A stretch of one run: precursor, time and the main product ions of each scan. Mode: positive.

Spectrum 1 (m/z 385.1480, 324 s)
114.0911 8
115.1025 7
166.1315 10
255.1161 100
256.1188 9
265.1500 7
283.1031 9
301.1227 24
311.1044 13
312.1075 8
330.2731 6
345.1328 8
367.1620 23
370.2235 5

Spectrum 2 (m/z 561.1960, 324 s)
100.1111 47
231.0694 47
312.1576 47
331.1915 95
355.2519 55
373.1148 61
373.1277 55
397.3241 67
417.0952 67
418.1166 77
463.1089 48
474.1224 100
488.9059 52
509.3076 53

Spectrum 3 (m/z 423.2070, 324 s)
135.0077 31
189.1362 20
198.1073 27
200.0718 26
235.1637 46
295.1938 24
300.8448 32
324.7538 24
353.1503 25
383.0963 37
387.2154 31
387.2314 24
405.2321 100
406.1812 42

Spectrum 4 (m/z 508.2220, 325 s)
241.1464 45
293.1264 36
339.0525 45
362.2293 45
382.3541 47
406.0659 51
408.8002 49
431.2182 38
436.8207 58
437.2784 55
440.7072 53
450.2479 100
452.3760 51
486.7282 71

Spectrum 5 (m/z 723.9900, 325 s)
89.0626 77
144.1181 57
255.1743 48
363.2451 100
468.3141 38
514.9589 40
551.1784 40
623.4774 53
625.3357 43
631.9163 37
652.2899 45
663.2879 42
684.8092 42
697.8882 40

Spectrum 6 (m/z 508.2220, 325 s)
196.1700 20
223.0760 28
223.1490 49
282.1907 23
336.2347 24
363.1133 38
387.2000 25
387.7701 100
408.8015 22
411.1464 20
423.0617 37
437.2708 22
457.7346 31
490.3120 22

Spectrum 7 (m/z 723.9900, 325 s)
133.0838 6
277.0857 8
411.0995 6
484.4303 6
489.1808 7
532.2944 7
597.0671 15
606.9408 6
641.9559 6
647.1339 12
649.4253 8
678.7417 6
707.4569 6
723.9991 100

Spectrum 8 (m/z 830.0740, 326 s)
296.2247 2
307.1013 2
492.0412 2
501.3204 2
502.2793 2
596.4078 2
604.3154 2
658.5178 2
660.6219 3
708.1383 2
722.0688 2
746.9765 2
770.6044 2
830.0803 100

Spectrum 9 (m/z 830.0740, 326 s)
220.1275 2
312.1731 2
380.2272 2
523.3044 2
536.7682 3
549.4333 3
561.9150 2
583.7905 2
666.9442 2
669.0820 2
694.4994 2
739.0298 2
790.7726 2
830.0837 100

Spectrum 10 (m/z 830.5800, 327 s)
435.1209 3
473.9630 3
488.2672 3
497.7979 4
535.2359 3
582.9011 3
596.9885 2
618.3046 3
795.0428 2
796.4575 2
798.2933 2
811.6206 3
823.5492 2
830.5870 100

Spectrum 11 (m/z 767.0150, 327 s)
140.0656 2
241.1547 3
271.1012 3
501.8915 3
573.2806 2
577.2498 2
617.2719 5
659.1830 2
665.8970 2
689.4398 2
698.0582 3
726.9833 4
734.4960 3
767.0240 100

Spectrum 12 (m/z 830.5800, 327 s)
359.1709 3
440.0709 3
443.0606 2
506.3913 2
587.5590 2
635.2466 2
649.0475 3
655.4246 2
668.4828 3
700.6368 2
721.3700 2
756.1335 3
811.9944 2
830.5797 100

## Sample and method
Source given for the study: cover crops
Preparation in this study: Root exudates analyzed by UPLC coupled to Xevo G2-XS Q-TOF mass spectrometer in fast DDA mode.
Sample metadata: material: root exudate
Dataset: CoverCrop RootExudates LCMS/MS DDA
Accession: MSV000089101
